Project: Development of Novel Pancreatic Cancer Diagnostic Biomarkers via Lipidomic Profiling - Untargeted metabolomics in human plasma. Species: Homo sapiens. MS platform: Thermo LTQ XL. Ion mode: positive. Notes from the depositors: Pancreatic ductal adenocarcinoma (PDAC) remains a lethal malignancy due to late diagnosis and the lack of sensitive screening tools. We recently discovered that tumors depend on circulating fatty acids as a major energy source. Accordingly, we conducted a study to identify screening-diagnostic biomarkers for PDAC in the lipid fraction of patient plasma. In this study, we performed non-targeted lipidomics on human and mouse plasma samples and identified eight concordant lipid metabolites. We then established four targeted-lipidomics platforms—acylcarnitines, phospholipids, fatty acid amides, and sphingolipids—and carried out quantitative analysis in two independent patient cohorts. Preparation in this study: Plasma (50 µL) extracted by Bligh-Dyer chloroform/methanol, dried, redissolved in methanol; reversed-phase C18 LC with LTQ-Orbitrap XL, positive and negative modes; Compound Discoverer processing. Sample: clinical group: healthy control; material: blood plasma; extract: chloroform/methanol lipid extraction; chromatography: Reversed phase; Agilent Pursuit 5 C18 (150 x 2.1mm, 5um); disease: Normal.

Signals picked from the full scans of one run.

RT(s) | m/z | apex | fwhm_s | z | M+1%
6 | 199.168 | 3.6e5 | 5 | - | -
18 | 195.035 | 3.8e5 | 23 | - | -
20 | 199.168 | 3.8e5 | 9 | - | -
25 | 121.121 | 4.1e7 | 27 | - | -
29 | 199.168 | 3.8e5 | 12 | - | -
29 | 152.946 | 3.4e5 | 7 | - | -
36 | 191.022 | 3.4e5 | 7 | - | -
37 | 121.121 | 3.8e7 | 3 | - | -
41 | 191.022 | 3.8e5 | 13 | - | -
43 | 121.121 | 4.2e7 | 12 | - | -
43 | 199.168 | 3.3e5 | 5 | - | -
55 | 191.022 | 4.0e5 | 4 | - | -
58 | 195.035 | 4.2e5 | 29 | - | -
59 | 115.241 | 4.6e5 | 2 | - | -
60 | 199.168 | 4.8e5 | 11 | - | -
61 | 121.121 | 4.7e7 | 10 | - | -
61 | 103.111 | 2.2e7 | 59 | - | -
62 | 138.906 | 9.0e5 | 5 | - | -
64 | 162.112 | 1.4e6 | 3 | - | -
64 | 204.122 | 1.3e6 | 3 | - | -
65 | 80.947 | 1.5e6 | 6 | - | -
65 | 114.065 | 1.3e6 | 13 | - | -
65 | 96.921 | 1.1e6 | 4 | - | -
69 | 83.046 | 9.4e6 | 14 | - | -
69 | 203.051 | 7.6e6 | 12 | - | -
69 | 219.025 | 3.7e6 | 12 | - | -
69 | 118.086 | 3.5e6 | 17 | - | -
69 | 281.171 | 2.8e6 | 18 | - | -
69 | 140.067 | 1.9e6 | 8 | - | -
69 | 157.083 | 1.8e6 | 19 | - | -
69 | 116.070 | 1.5e6 | 13 | - | -
69 | 115.036 | 1.2e6 | 10 | - | -
69 | 136.047 | 1.1e6 | 5 | - | -
69 | 216.922 | 1.1e6 | 4 | - | -
72 | 158.963 | 2.8e6 | 11 | - | -
72 | 226.950 | 2.2e6 | 10 | - | -
73 | 90.976 | 3.5e6 | 12 | - | -
73 | 106.950 | 1.7e6 | 11 | - | -
73 | 242.924 | 1.6e6 | 9 | - | -
73 | 174.937 | 1.1e6 | 5 | - | -
